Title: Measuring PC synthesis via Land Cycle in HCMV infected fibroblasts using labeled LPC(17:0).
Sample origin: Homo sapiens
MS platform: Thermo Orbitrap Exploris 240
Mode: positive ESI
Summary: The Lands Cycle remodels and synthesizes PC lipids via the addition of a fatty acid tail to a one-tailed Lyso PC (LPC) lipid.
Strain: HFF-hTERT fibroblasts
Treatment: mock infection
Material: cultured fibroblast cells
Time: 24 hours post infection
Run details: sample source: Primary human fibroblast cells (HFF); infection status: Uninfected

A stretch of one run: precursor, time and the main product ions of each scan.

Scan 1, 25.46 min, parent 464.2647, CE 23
267.2441;93 140.2275;82 113.6906;100 106.6421;76 89.7411;78 70.5035;80 65.1527;74 58.2419;76 52.3345;72

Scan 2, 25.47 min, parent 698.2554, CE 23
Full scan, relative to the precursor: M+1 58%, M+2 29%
369.1207;56 299.0636;49 295.1034;73 292.9983;46 239.0944;73 221.0846;100 219.8111;47 197.1797;48 99.9713;40 80.9478;56

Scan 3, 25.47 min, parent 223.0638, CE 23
223.0637;100 203.0706;15 202.9764;15 155.8387;16

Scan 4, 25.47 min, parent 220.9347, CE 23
201.0701;22 120.8619;18 90.9767;100

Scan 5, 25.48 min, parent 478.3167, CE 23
376.6653;93 243.7843;96 240.2930;100 224.9947;93 124.8760;96

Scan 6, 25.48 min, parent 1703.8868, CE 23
1169.2809;90 912.9985;100 626.8699;88 280.7285;90 277.2967;89 158.9627;90 151.8676;97

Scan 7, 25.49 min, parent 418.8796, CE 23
377.6551;80 202.2232;100 125.8986;85 75.0657;70

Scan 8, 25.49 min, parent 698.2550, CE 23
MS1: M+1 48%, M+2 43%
468.1516;78 395.3801;90 348.0467;100 220.0240;95 196.9608;90 137.8671;91 135.8940;92

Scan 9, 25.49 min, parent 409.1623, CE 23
409.1629;100 372.3128;28 267.2391;26 257.8684;25 63.9200;24

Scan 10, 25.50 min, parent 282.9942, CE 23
282.9940;77 248.9393;61 232.9288;100 184.1576;62 81.0316;66

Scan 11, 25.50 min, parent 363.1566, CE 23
363.1562;100 256.4828;19 233.0548;38 189.9324;18 185.5474;19 140.7614;20 111.4426;19 75.8233;20 71.4705;19 51.8896;20

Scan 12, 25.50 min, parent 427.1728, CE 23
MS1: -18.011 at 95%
427.1719;100 231.9428;19 207.0508;19 67.9556;16

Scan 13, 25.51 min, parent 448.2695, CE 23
361.3822;83 332.3740;71 287.8134;83 235.0056;100 68.9673;89

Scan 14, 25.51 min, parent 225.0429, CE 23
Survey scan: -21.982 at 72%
225.0432;100 220.1257;27 129.0510;27

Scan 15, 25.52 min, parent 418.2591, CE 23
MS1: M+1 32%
166.0612;90 121.7359;96 88.9780;100 82.8121;94 81.6991;96

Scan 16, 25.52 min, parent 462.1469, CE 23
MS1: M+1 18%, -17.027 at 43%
360.6691;100 283.2430;93 276.0618;94 248.0666;76 209.1431;82 191.8004;87 186.8951;98

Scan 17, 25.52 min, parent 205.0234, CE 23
205.0230;100 193.1588;9 134.0389;10 124.0199;10 88.9781;10 54.9265;12

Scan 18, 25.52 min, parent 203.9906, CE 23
203.9903;100 139.9038;14 60.9161;14

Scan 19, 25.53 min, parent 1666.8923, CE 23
1146.2958;100 815.4800;89 469.5541;89 363.3790;92 348.4357;96 340.4789;93 309.3599;87 276.9217;93 260.6716;94 154.2819;96

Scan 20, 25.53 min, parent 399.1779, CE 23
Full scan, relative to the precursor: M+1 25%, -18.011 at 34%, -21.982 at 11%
399.1777;100 323.5775;3 218.6894;3 201.3161;3 201.2635;3 183.1787;2 163.7579;3 160.6268;3 98.7464;3 77.2792;3

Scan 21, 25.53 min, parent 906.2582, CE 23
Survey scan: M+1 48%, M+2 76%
795.8755;52 429.0920;59 359.0296;47 355.0705;100 298.6874;47 287.9453;53 216.7539;44 107.9670;59

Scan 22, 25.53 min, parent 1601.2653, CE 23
712.1212;100 438.1461;91 432.3602;88 360.0483;86 338.0365;86 334.2884;86 283.5629;88 224.1105;98 161.9616;93 151.7906;92

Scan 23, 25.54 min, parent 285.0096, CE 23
255.9773;95 150.9801;92 146.1277;100 87.0138;92

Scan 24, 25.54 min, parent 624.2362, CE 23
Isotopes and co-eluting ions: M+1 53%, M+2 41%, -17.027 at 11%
619.2353;64 540.2365;74 305.1019;58 295.1026;100 182.9021;61 124.0738;64

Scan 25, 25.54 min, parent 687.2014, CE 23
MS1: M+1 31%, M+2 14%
685.1462;28 432.0850;95 431.0858;100 430.0899;66 429.0882;29 360.0278;25 359.0291;26 357.0703;47 356.0716;51 355.0703;49

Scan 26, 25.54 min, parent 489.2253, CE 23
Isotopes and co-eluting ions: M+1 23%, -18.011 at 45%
489.2247;100 481.7177;8 364.9648;8 109.9907;8 66.9091;7 61.0868;7

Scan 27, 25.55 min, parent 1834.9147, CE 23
1348.3939;89 1204.0001;74 742.0209;67 643.1671;70 525.7588;70 383.4805;83 178.8269;72 172.0822;100 169.2724;75

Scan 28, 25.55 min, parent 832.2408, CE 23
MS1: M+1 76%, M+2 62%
538.2553;8 503.1076;9 429.0880;18 415.0366;11 388.2077;9 355.0704;100 299.0625;35 281.0522;10 239.0955;9 221.0849;12

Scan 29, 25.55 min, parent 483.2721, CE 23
395.4186;76 303.3210;78 205.8739;71 196.8576;100 149.0414;72 93.9889;78 86.0270;89

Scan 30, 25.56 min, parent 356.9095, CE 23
340.7729;45 287.0071;67 103.9537;48 90.9343;47 73.0468;100
